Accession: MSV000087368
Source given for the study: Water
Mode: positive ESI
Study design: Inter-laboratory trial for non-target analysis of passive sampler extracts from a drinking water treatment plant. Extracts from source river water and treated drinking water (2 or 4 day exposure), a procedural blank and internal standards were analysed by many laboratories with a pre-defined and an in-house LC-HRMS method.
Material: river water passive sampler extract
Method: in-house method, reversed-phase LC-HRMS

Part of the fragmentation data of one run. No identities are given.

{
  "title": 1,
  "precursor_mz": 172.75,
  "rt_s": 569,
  "mz": [135.0437, 107.0473, 164.0908, 56.9411, 97.9683, 72.9347, 77.0373, 120.0419, 72.0799, 122.0576],
  "intensity": [100, 75, 75, 67, 41, 40, 25, 25, 23, 20]
}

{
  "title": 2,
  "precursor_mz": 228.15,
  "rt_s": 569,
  "mz": [107.0473, 91.0538, 77.0373, 93.0689, 93.0662, 58.0632, 98.0697, 72.9347, 119.0472, 149.0561],
  "intensity": [100, 74, 67, 66, 54, 53, 52, 49, 47, 47]
}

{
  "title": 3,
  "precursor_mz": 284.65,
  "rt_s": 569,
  "mz": [132.0649, 132.0617, 160.0570, 160.0605, 114.0535, 160.0659, 86.0591, 114.0490, 74.0588, 88.0369],
  "intensity": [100, 99, 69, 55, 20, 20, 17, 14, 12, 11]
}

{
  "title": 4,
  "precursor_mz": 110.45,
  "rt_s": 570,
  "mz": [72.9370, 58.0643, 55.9329, 81.9356, 56.9401, 59.0721, 57.9328, 77.0373, 80.0481, 77.0397],
  "intensity": [100, 65, 61, 34, 28, 15, 13, 10, 7, 6]
}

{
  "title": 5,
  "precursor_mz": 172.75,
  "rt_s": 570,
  "mz": [164.0926, 120.0419, 135.0420, 121.0484, 107.0473, 107.0502, 56.9411, 97.9669, 122.0576, 149.0698],
  "intensity": [100, 33, 31, 22, 21, 20, 19, 15, 12, 10]
}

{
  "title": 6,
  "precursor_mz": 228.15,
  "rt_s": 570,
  "mz": [93.0703, 77.0373, 93.0662, 107.0459, 79.0539, 55.0534, 149.0578, 105.0695, 91.0512, 165.0489],
  "intensity": [100, 99, 95, 88, 73, 69, 65, 61, 58, 57]
}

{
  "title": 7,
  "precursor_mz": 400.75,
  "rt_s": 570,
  "mz": [136.0587, 136.0620, 136.0669, 391.1104, 211.0738, 303.1090, 216.0695, 268.0993, 268.1039, 327.0680],
  "intensity": [100, 84, 25, 16, 15, 14, 13, 13, 13, 13]
}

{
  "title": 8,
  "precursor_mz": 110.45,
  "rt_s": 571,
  "mz": [72.9359, 58.0643, 55.9339, 81.9356, 56.9411, 59.0710, 57.9338, 77.0385, 80.0481, 71.9286],
  "intensity": [100, 61, 58, 35, 23, 16, 10, 7, 7, 6]
}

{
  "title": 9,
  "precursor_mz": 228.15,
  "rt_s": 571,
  "mz": [107.0473, 93.0690, 91.0525, 149.0578, 79.0514, 77.0348, 55.0534, 77.0385, 149.0612, 120.0527],
  "intensity": [100, 91, 83, 78, 70, 65, 56, 56, 55, 54]
}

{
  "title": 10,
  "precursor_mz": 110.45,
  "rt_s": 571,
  "mz": [55.9339, 72.9359, 58.0643, 81.9369, 56.9411, 59.0721, 57.9328, 77.0385, 80.0481, 53.0368],
  "intensity": [100, 96, 78, 57, 37, 25, 21, 13, 11, 7]
}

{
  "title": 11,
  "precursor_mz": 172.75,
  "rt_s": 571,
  "mz": [164.0908, 120.0404, 121.0500, 149.0664, 122.0560, 135.0420, 162.0757, 165.0922, 56.9411, 119.0319],
  "intensity": [100, 28, 21, 9, 8, 7, 7, 6, 5, 5]
}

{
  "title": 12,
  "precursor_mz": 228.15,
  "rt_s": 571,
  "mz": [107.0473, 93.0676, 55.0523, 77.0360, 149.0578, 91.0525, 105.0681, 161.1048, 107.0444, 72.9359],
  "intensity": [100, 83, 73, 66, 63, 58, 57, 53, 50, 50]
}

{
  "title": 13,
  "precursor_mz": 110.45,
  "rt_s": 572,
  "mz": [72.9359, 55.9340, 58.0643, 81.9357, 56.9412, 59.0721, 57.9339, 77.0361, 80.0469, 71.9275],
  "intensity": [100, 64, 56, 36, 24, 20, 14, 7, 7, 7]
}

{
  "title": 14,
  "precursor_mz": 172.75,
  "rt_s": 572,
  "mz": [164.0909, 120.0420, 121.0485, 149.0665, 122.0561, 135.0421, 162.0775, 165.0941, 123.0648, 107.0459],
  "intensity": [100, 25, 20, 9, 8, 7, 6, 6, 5, 5]
}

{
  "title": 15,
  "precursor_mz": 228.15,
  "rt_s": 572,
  "mz": [93.0690, 107.0474, 91.0512, 79.0527, 149.0442, 105.0667, 149.0545, 77.0361, 107.0503, 151.0700],
  "intensity": [100, 99, 90, 79, 78, 74, 73, 70, 65, 63]
}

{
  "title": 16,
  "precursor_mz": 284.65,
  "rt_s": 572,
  "mz": [132.0634, 160.0589, 114.0521, 114.0551, 86.0592, 74.0576, 74.0612, 88.0383, 56.0485, 102.0523],
  "intensity": [100, 53, 17, 15, 12, 12, 8, 7, 7, 7]
}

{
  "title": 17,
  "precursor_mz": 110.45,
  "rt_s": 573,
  "mz": [55.9340, 58.0643, 81.9370, 72.9347, 72.9371, 56.9412, 59.0710, 57.9339, 77.0385, 80.0469],
  "intensity": [100, 95, 77, 60, 52, 50, 27, 22, 14, 12]
}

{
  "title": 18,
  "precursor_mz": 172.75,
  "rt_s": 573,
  "mz": [164.0927, 120.0420, 121.0485, 122.0561, 149.0665, 135.0421, 165.0941, 119.0335, 165.0977, 162.0758],
  "intensity": [100, 25, 20, 9, 8, 7, 7, 6, 6, 6]
}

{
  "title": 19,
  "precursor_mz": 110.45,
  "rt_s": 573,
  "mz": [55.9340, 58.0643, 72.9359, 81.9357, 56.9422, 59.0721, 57.9339, 80.0481, 77.0373, 71.9287],
  "intensity": [100, 87, 65, 61, 38, 22, 20, 10, 9, 8]
}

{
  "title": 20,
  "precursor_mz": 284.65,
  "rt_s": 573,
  "mz": [132.0634, 160.0589, 114.0521, 86.0579, 114.0566, 88.0383, 86.0605, 133.0639, 102.0537, 60.0439],
  "intensity": [100, 58, 18, 15, 14, 13, 13, 12, 10, 10]
}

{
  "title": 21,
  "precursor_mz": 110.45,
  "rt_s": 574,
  "mz": [72.9359, 55.9340, 58.0643, 81.9357, 56.9412, 59.0721, 57.9339, 80.0481, 77.0373, 80.0506],
  "intensity": [100, 88, 81, 48, 35, 28, 17, 11, 10, 10]
}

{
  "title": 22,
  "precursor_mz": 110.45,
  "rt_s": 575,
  "mz": [55.9339, 58.0642, 72.9358, 81.9356, 56.9411, 59.0709, 57.9338, 77.0372, 80.0493, 71.9274],
  "intensity": [100, 84, 81, 64, 36, 26, 21, 10, 10, 9]
}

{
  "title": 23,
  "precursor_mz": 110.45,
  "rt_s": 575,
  "mz": [72.9358, 55.9328, 58.0642, 81.9369, 56.9411, 59.0720, 57.9338, 57.9317, 80.0493, 71.9274],
  "intensity": [100, 92, 84, 48, 37, 21, 18, 13, 12, 8]
}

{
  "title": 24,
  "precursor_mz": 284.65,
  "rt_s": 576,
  "mz": [132.0632, 160.0587, 114.0519, 86.0604, 114.0564, 86.0578, 60.0439, 88.0382, 74.0587, 56.0474],
  "intensity": [100, 67, 19, 17, 15, 14, 11, 10, 10, 9]
}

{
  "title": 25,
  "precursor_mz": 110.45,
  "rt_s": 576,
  "mz": [55.9339, 58.0643, 72.9358, 81.9369, 56.9411, 59.0720, 57.9338, 77.0372, 80.0481, 71.9274],
  "intensity": [100, 95, 92, 77, 45, 21, 18, 13, 11, 11]
}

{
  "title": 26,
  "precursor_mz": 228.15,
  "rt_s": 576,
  "mz": [107.0473, 77.0372, 178.0692, 146.0785, 114.0550, 149.0595, 114.0520, 93.0676, 149.0458, 93.0703],
  "intensity": [100, 83, 77, 73, 71, 68, 67, 67, 63, 62]
}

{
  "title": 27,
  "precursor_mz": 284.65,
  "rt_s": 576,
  "mz": [132.0633, 160.0587, 88.0382, 86.0591, 86.0565, 114.0520, 114.0565, 74.0588, 74.0564, 102.0522],
  "intensity": [100, 49, 17, 16, 15, 14, 14, 13, 7, 7]
}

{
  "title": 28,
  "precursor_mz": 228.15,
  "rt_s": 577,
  "mz": [93.0676, 107.0488, 77.0372, 146.0802, 114.0520, 91.0525, 91.0552, 107.0459, 58.0643, 105.0680],
  "intensity": [100, 100, 98, 94, 90, 79, 79, 75, 73, 72]
}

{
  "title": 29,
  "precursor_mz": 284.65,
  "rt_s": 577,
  "mz": [132.0633, 160.0570, 114.0535, 86.0591, 74.0588, 88.0382, 102.0536, 133.0655, 60.0428, 161.0603],
  "intensity": [100, 50, 22, 16, 11, 9, 8, 8, 7, 6]
}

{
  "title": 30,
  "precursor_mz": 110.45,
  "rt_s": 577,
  "mz": [72.9358, 55.9339, 58.0642, 81.9369, 56.9411, 59.0720, 57.9338, 77.0372, 80.0480, 79.0526],
  "intensity": [100, 74, 61, 41, 25, 22, 14, 8, 7, 6]
}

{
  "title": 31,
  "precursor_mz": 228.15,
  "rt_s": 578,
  "mz": [107.0458, 107.0502, 93.0676, 91.0524, 114.0505, 149.0577, 77.0397, 146.0801, 114.0550, 111.0450],
  "intensity": [100, 98, 95, 90, 86, 85, 82, 82, 82, 79]
}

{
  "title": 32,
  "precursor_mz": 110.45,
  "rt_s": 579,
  "mz": [55.9329, 72.9358, 58.0643, 81.9356, 56.9411, 59.0710, 59.0731, 57.9338, 106.0633, 71.9274],
  "intensity": [100, 88, 84, 57, 40, 22, 21, 18, 10, 9]
}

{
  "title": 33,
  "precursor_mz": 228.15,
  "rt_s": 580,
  "mz": [107.0459, 114.0520, 93.0662, 77.0373, 149.0561, 91.0525, 58.0632, 149.0595, 114.0550, 121.0639],
  "intensity": [100, 86, 78, 76, 76, 72, 66, 65, 65, 64]
}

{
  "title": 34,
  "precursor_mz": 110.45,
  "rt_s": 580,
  "mz": [72.9359, 55.9329, 58.0643, 81.9369, 56.9412, 59.0721, 57.9338, 77.0373, 77.0397, 59.9297],
  "intensity": [100, 81, 76, 48, 31, 23, 15, 9, 8, 8]
}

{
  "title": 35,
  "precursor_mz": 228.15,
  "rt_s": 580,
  "mz": [107.0473, 93.0690, 121.0639, 185.0817, 77.0373, 149.0561, 91.0538, 111.0421, 184.0746, 184.0708],
  "intensity": [100, 79, 79, 78, 75, 70, 67, 66, 65, 64]
}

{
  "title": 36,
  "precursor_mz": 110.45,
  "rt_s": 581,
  "mz": [58.0643, 55.9339, 72.9359, 81.9357, 56.9422, 59.0721, 57.9338, 77.0373, 71.9274, 80.0468],
  "intensity": [100, 97, 78, 62, 37, 27, 18, 12, 10, 10]
}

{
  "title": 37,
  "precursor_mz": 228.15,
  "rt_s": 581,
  "mz": [107.0459, 107.0503, 79.0539, 185.0817, 184.0765, 93.0690, 149.0613, 200.8655, 184.0727, 149.0578],
  "intensity": [100, 88, 75, 75, 74, 71, 69, 65, 64, 63]
}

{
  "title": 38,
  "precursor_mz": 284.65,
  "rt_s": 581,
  "mz": [132.0634, 160.0588, 114.0535, 86.0578, 88.0370, 74.0588, 56.0506, 88.0396, 104.0689, 133.0655],
  "intensity": [100, 66, 16, 14, 9, 8, 8, 7, 6, 5]
}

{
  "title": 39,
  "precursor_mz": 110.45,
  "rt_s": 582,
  "mz": [72.9358, 55.9329, 58.0643, 81.9369, 56.9411, 59.0721, 57.9338, 77.0373, 71.9286, 80.0481],
  "intensity": [100, 82, 82, 52, 36, 23, 20, 9, 8, 7]
}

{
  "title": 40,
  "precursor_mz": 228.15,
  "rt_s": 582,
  "mz": [107.0459, 91.0538, 77.0373, 185.0816, 184.0746, 55.0523, 93.0689, 79.0526, 149.0578, 163.0351],
  "intensity": [100, 100, 88, 79, 79, 71, 70, 70, 56, 54]
}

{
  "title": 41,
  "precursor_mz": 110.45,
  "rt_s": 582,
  "mz": [72.9358, 58.0643, 55.9339, 81.9369, 56.9411, 59.0721, 57.9338, 77.0373, 71.9286, 80.0468],
  "intensity": [100, 69, 62, 48, 31, 22, 17, 9, 8, 7]
}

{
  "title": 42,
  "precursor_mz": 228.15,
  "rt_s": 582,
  "mz": [107.0488, 93.0689, 185.0778, 77.0373, 91.0525, 184.0746, 91.0552, 149.0595, 163.0351, 185.0855],
  "intensity": [100, 90, 87, 72, 69, 65, 62, 61, 60, 59]
}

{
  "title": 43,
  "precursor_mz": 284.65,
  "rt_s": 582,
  "mz": [132.0649, 160.0605, 160.0570, 114.0535, 86.0578, 74.0588, 88.0356, 56.0484, 74.0612, 133.0655],
  "intensity": [100, 60, 59, 23, 17, 12, 11, 8, 8, 7]
}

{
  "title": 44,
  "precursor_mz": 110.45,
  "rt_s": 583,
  "mz": [72.9370, 58.0642, 55.9339, 81.9369, 59.0720, 56.9422, 57.9338, 80.0480, 106.0647, 77.0384],
  "intensity": [100, 65, 62, 38, 21, 20, 13, 9, 7, 7]
}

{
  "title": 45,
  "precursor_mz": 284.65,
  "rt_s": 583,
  "mz": [132.0648, 160.0569, 114.0534, 86.0578, 74.0575, 74.0611, 86.0617, 102.0521, 88.0356, 114.0579],
  "intensity": [100, 59, 18, 12, 10, 8, 8, 7, 7, 6]
}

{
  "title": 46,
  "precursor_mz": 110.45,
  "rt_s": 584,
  "mz": [72.9370, 55.9339, 58.0642, 81.9356, 56.9401, 59.0720, 57.9338, 77.0372, 65.0378, 59.9286],
  "intensity": [100, 79, 77, 47, 31, 22, 17, 11, 10, 8]
}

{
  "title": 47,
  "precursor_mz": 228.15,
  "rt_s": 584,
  "mz": [107.0473, 58.0632, 79.0526, 93.0689, 163.0368, 77.0372, 185.0834, 185.0796, 184.0745, 93.0662],
  "intensity": [100, 74, 70, 69, 67, 60, 59, 58, 54, 54]
}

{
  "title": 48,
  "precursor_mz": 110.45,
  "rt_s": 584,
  "mz": [72.9358, 58.0642, 55.9339, 81.9369, 56.9400, 56.9422, 59.0720, 57.9338, 77.0372, 59.9286],
  "intensity": [100, 69, 65, 33, 23, 22, 20, 16, 8, 7]
}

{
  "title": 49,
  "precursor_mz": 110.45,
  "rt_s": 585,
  "mz": [55.9339, 72.9358, 58.0642, 81.9356, 56.9411, 59.0720, 57.9338, 77.0372, 71.9286, 80.0480],
  "intensity": [100, 82, 77, 62, 39, 25, 19, 12, 9, 8]
}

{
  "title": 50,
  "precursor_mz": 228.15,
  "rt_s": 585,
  "mz": [107.0487, 198.0835, 149.0577, 93.0702, 77.0384, 79.0513, 77.0360, 185.0796, 93.0662, 163.0367],
  "intensity": [100, 81, 73, 62, 61, 59, 58, 56, 55, 51]
}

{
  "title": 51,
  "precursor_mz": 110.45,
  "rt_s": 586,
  "mz": [55.9339, 72.9358, 58.0642, 81.9368, 56.9411, 59.0709, 57.9327, 77.0372, 71.9274, 59.9286],
  "intensity": [100, 84, 79, 72, 40, 25, 18, 13, 10, 9]
}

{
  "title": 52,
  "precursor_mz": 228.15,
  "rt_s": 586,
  "mz": [107.0487, 107.0458, 198.0854, 77.0372, 91.0511, 149.0594, 107.0516, 93.0689, 149.0560, 55.0533],
  "intensity": [100, 75, 75, 66, 60, 59, 49, 48, 48, 43]
}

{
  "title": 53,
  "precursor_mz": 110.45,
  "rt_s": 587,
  "mz": [55.9339, 72.9370, 58.0643, 81.9369, 56.9411, 59.0720, 57.9338, 77.0372, 106.0619, 60.9853],
  "intensity": [100, 91, 90, 57, 33, 24, 18, 11, 9, 8]
}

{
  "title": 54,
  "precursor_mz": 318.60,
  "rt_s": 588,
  "mz": [122.0700, 315.0917, 315.0842, 123.0772, 315.0992, 123.0725, 166.0351, 81.0434, 315.0792, 205.1419],
  "intensity": [100, 30, 19, 17, 16, 10, 9, 8, 8, 7]
}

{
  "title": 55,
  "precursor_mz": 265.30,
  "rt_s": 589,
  "mz": [58.0632, 147.0421, 237.0840, 262.1376, 237.0796, 200.8673, 166.0840, 169.0388, 197.0731, 69.0667],
  "intensity": [100, 16, 11, 8, 8, 8, 8, 7, 6, 6]
}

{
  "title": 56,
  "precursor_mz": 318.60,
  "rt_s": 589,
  "mz": [122.0684, 315.0916, 315.0866, 123.0756, 123.0787, 123.0725, 123.0693, 316.0867, 166.0333, 316.1042],
  "intensity": [100, 25, 20, 14, 14, 11, 7, 7, 6, 6]
}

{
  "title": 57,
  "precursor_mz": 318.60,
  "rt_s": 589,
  "mz": [122.0699, 122.0746, 315.0966, 315.0841, 315.0891, 123.0756, 123.0787, 315.1041, 213.0486, 316.0917],
  "intensity": [100, 35, 28, 24, 23, 20, 14, 13, 11, 10]
}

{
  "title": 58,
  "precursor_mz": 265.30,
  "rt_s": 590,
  "mz": [58.0632, 110.0575, 122.0700, 200.8694, 112.0726, 115.0512, 172.8568, 237.0710, 124.0713, 215.0821],
  "intensity": [100, 21, 13, 13, 13, 12, 12, 12, 11, 11]
}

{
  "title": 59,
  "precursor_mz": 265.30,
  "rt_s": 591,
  "mz": [58.0632, 120.0772, 262.1763, 257.0934, 260.1322, 129.0683, 219.1116, 202.0849, 260.1254, 172.8604],
  "intensity": [100, 19, 14, 14, 12, 11, 11, 11, 11, 11]
}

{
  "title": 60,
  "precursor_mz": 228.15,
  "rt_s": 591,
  "mz": [107.0458, 77.0385, 149.0578, 93.0689, 91.0498, 178.0823, 146.0564, 91.0525, 178.0860, 163.0368],
  "intensity": [100, 69, 66, 57, 57, 55, 52, 51, 50, 49]
}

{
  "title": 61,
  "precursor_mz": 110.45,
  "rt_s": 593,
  "mz": [55.9339, 58.0642, 81.9369, 72.9358, 56.9411, 59.0709, 57.9338, 77.0372, 80.0480, 107.0720],
  "intensity": [100, 95, 87, 72, 49, 28, 20, 11, 9, 9]
}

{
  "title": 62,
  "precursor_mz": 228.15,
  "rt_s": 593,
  "mz": [91.0525, 107.0458, 107.0487, 163.0368, 136.0586, 93.0676, 178.0841, 149.0595, 77.0372, 146.0564],
  "intensity": [100, 95, 94, 91, 88, 88, 78, 77, 72, 68]
}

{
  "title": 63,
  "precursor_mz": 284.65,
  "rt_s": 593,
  "mz": [132.0649, 132.0617, 160.0587, 114.0535, 86.0591, 74.0587, 133.0638, 148.0499, 176.0777, 86.0552],
  "intensity": [100, 98, 70, 23, 18, 12, 12, 11, 11, 10]
}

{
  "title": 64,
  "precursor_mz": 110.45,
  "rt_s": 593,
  "mz": [55.9329, 81.9369, 58.0642, 72.9370, 56.9411, 59.0720, 57.9338, 77.0360, 71.9286, 60.9853],
  "intensity": [100, 73, 67, 63, 43, 24, 21, 12, 10, 9]
}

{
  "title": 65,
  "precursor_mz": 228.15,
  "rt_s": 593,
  "mz": [107.0473, 163.0368, 77.0372, 136.0586, 149.0578, 79.0526, 55.0533, 149.0543, 178.0804, 146.0597],
  "intensity": [100, 73, 72, 66, 65, 59, 59, 57, 56, 54]
}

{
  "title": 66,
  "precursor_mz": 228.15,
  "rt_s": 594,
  "mz": [107.0487, 91.0525, 58.0632, 163.0368, 77.0360, 93.0689, 107.0444, 91.0498, 149.0560, 136.0587],
  "intensity": [100, 98, 83, 73, 70, 69, 69, 69, 62, 57]
}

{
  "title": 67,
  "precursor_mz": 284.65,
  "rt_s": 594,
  "mz": [132.0633, 160.0569, 160.0605, 176.0815, 114.0535, 86.0578, 148.0482, 148.0448, 74.0587, 88.0369],
  "intensity": [100, 41, 38, 24, 16, 13, 11, 11, 8, 8]
}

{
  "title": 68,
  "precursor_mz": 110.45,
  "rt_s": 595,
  "mz": [72.9358, 55.9329, 58.0643, 81.9356, 56.9401, 59.0720, 57.9327, 77.0372, 80.0480, 100.0735],
  "intensity": [100, 93, 65, 56, 36, 26, 22, 12, 10, 9]
}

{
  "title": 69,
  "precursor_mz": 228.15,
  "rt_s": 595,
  "mz": [107.0473, 91.0525, 58.0632, 93.0676, 163.0386, 55.0533, 149.0560, 77.0385, 93.0703, 155.0682],
  "intensity": [100, 70, 68, 66, 66, 65, 61, 57, 55, 50]
}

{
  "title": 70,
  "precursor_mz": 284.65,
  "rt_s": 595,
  "mz": [132.0633, 160.0569, 176.0796, 114.0535, 86.0591, 176.0852, 148.0499, 148.0533, 88.0356, 114.0580],
  "intensity": [100, 57, 32, 21, 16, 16, 14, 13, 9, 9]
}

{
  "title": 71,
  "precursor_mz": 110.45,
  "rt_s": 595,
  "mz": [55.9339, 72.9359, 58.0643, 81.9369, 56.9412, 59.0721, 57.9338, 100.0749, 71.9286, 77.0373],
  "intensity": [100, 73, 65, 64, 36, 29, 18, 15, 11, 11]
}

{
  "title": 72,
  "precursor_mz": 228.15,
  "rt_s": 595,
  "mz": [93.0676, 163.0369, 107.0459, 91.0538, 107.0488, 79.0526, 58.0643, 93.0703, 149.0596, 121.0639],
  "intensity": [100, 96, 88, 84, 80, 80, 77, 76, 75, 69]
}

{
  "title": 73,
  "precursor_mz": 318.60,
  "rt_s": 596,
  "mz": [314.1580, 314.1704, 314.1430, 316.1693, 121.0670, 315.1566, 174.0735, 315.1616, 315.1641, 164.8687],
  "intensity": [100, 62, 32, 29, 27, 23, 21, 21, 21, 19]
}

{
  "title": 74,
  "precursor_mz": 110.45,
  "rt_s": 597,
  "mz": [55.9339, 81.9369, 72.9358, 56.9411, 58.0643, 100.0735, 59.0720, 57.9338, 58.0279, 80.0481],
  "intensity": [100, 85, 56, 44, 44, 32, 30, 20, 16, 13]
}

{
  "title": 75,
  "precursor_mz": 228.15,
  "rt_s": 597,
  "mz": [93.0689, 107.0473, 79.0539, 163.0386, 77.0360, 91.0525, 55.0534, 120.0773, 58.0632, 55.0554],
  "intensity": [100, 97, 88, 87, 79, 78, 68, 63, 63, 61]
}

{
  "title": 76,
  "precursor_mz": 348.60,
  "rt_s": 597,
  "mz": [180.0587, 180.0530, 332.1810, 327.0782, 326.9614, 164.8704, 166.8593, 326.9563, 166.8629, 73.0450],
  "intensity": [100, 38, 25, 22, 22, 17, 14, 14, 13, 13]
}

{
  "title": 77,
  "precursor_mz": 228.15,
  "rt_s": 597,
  "mz": [107.0473, 93.0676, 163.0368, 79.0526, 77.0372, 91.0525, 177.0515, 70.0632, 149.0578, 55.0513],
  "intensity": [100, 98, 79, 78, 74, 71, 68, 62, 61, 57]
}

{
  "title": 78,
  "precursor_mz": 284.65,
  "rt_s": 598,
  "mz": [132.0633, 160.0570, 114.0505, 114.0535, 132.0052, 74.0600, 86.0591, 56.0484, 88.0382, 86.0617],
  "intensity": [100, 56, 17, 17, 14, 13, 12, 10, 9, 9]
}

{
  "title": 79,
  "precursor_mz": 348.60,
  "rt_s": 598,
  "mz": [180.0587, 180.0624, 332.1835, 180.0681, 332.1887, 332.1784, 136.0603, 181.0604, 73.0450, 166.8611],
  "intensity": [100, 69, 32, 31, 28, 26, 26, 22, 17, 17]
}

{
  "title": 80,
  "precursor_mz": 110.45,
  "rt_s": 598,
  "mz": [72.9358, 55.9339, 81.9369, 58.0642, 100.0735, 56.9411, 59.0720, 57.9327, 58.0268, 58.0568],
  "intensity": [100, 99, 64, 45, 43, 41, 28, 22, 18, 14]
}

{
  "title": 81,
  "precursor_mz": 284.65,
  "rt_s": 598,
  "mz": [132.0633, 160.0569, 86.0578, 114.0520, 132.0052, 86.0604, 74.0587, 132.0084, 102.0536, 74.0563],
  "intensity": [100, 68, 18, 15, 15, 11, 11, 10, 10, 9]
}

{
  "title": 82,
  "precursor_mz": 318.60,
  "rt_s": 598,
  "mz": [314.1602, 220.1185, 220.1123, 160.0587, 315.1664, 202.1049, 315.1564, 107.0473, 316.1691, 202.1088],
  "intensity": [100, 54, 38, 30, 30, 27, 21, 21, 21, 20]
}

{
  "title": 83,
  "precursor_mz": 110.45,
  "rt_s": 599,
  "mz": [72.9358, 55.9339, 81.9369, 58.0642, 100.0749, 56.9411, 59.0731, 59.0709, 58.0279, 57.9327],
  "intensity": [100, 96, 63, 46, 44, 36, 25, 24, 21, 20]
}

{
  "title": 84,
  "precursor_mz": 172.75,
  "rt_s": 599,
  "mz": [56.9411, 135.0403, 107.0473, 97.9668, 72.9358, 120.0803, 110.0324, 131.0697, 77.0372, 79.0526],
  "intensity": [100, 83, 79, 46, 42, 39, 36, 35, 33, 31]
}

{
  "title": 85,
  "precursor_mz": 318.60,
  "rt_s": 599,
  "mz": [220.1164, 314.1628, 314.1578, 202.1049, 160.0605, 160.0640, 107.0458, 316.1516, 160.0569, 174.0752],
  "intensity": [100, 82, 76, 51, 40, 36, 35, 31, 27, 26]
}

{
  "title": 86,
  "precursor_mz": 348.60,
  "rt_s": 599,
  "mz": [180.0605, 332.1834, 332.1732, 180.0718, 166.8683, 332.1885, 332.1527, 330.1370, 332.1604, 254.8674],
  "intensity": [100, 28, 20, 18, 18, 17, 17, 16, 16, 16]
}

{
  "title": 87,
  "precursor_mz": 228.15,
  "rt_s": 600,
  "mz": [107.0487, 91.0525, 93.0676, 79.0526, 149.0578, 149.0612, 108.0431, 77.0372, 163.0368, 160.0747],
  "intensity": [100, 63, 56, 56, 53, 49, 44, 41, 40, 40]
}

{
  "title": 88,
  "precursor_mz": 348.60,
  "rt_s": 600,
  "mz": [180.0586, 180.0624, 332.1758, 332.1707, 332.1886, 332.1809, 180.0680, 332.1604, 181.0660, 332.1937],
  "intensity": [100, 85, 36, 26, 24, 24, 21, 19, 17, 16]
}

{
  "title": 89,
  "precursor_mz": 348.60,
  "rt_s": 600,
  "mz": [180.0567, 332.1783, 332.1732, 332.1630, 332.1681, 332.1834, 166.8647, 327.0781, 327.0730, 333.1795],
  "intensity": [100, 34, 34, 29, 28, 25, 20, 19, 15, 14]
}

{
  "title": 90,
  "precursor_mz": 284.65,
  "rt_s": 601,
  "mz": [132.0632, 160.0586, 132.0068, 114.0534, 74.0587, 86.0564, 86.0604, 160.0675, 88.0382, 88.0356],
  "intensity": [100, 60, 26, 22, 13, 12, 12, 11, 10, 10]
}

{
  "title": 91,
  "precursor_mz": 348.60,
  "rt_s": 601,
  "mz": [180.0585, 180.0642, 332.1808, 332.1705, 180.0680, 332.1884, 216.0838, 332.1654, 166.8682, 330.1675],
  "intensity": [100, 70, 51, 37, 35, 30, 21, 21, 20, 15]
}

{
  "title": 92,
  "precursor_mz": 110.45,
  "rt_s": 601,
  "mz": [72.9358, 55.9328, 58.0632, 81.9368, 100.0734, 56.9400, 58.0610, 59.0709, 57.9349, 57.9327],
  "intensity": [100, 69, 41, 40, 32, 26, 23, 18, 15, 15]
}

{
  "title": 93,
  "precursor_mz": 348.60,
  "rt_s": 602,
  "mz": [180.0604, 332.1731, 332.1833, 332.1628, 216.0818, 216.0859, 332.1910, 216.0921, 327.0805, 166.8646],
  "intensity": [100, 32, 28, 27, 25, 20, 19, 18, 16, 16]
}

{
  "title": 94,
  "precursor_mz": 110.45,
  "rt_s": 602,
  "mz": [55.9339, 72.9358, 81.9356, 58.0642, 100.0735, 59.0720, 56.9411, 58.0279, 57.9338, 58.0546],
  "intensity": [100, 94, 63, 47, 41, 35, 31, 20, 20, 12]
}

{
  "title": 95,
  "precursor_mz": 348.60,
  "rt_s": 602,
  "mz": [180.0586, 216.0839, 332.1808, 332.1860, 216.0942, 332.1758, 332.1911, 139.0355, 181.0603, 166.8628],
  "intensity": [100, 18, 17, 13, 11, 11, 11, 10, 10, 10]
}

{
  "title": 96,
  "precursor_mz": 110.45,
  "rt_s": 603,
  "mz": [55.9329, 81.9356, 72.9358, 58.0642, 100.0749, 56.9411, 59.0709, 57.9338, 58.0289, 58.0568],
  "intensity": [100, 74, 62, 52, 44, 41, 23, 19, 16, 11]
}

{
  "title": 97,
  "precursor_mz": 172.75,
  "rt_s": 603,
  "mz": [56.9401, 135.0420, 97.9668, 107.0487, 107.0458, 120.0772, 72.9358, 163.0619, 130.0639, 77.0360],
  "intensity": [100, 77, 55, 52, 51, 42, 38, 37, 37, 36]
}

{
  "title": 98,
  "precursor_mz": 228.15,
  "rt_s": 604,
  "mz": [107.0473, 149.0595, 136.0587, 108.0446, 91.0525, 77.0372, 59.0483, 91.0552, 208.1307, 93.0689],
  "intensity": [100, 81, 74, 73, 61, 61, 57, 50, 49, 49]
}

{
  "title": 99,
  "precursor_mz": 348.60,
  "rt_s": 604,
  "mz": [180.0587, 332.1784, 166.8593, 180.0681, 327.0782, 327.0706, 332.1733, 136.0734, 166.8647, 216.0840],
  "intensity": [100, 32, 24, 24, 22, 20, 20, 19, 19, 18]
}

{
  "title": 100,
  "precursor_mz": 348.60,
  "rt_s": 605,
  "mz": [180.0587, 180.0662, 330.1525, 166.8701, 190.0672, 332.1861, 166.8611, 181.0623, 328.0793, 334.1259],
  "intensity": [100, 54, 18, 17, 17, 16, 16, 15, 15, 14]
}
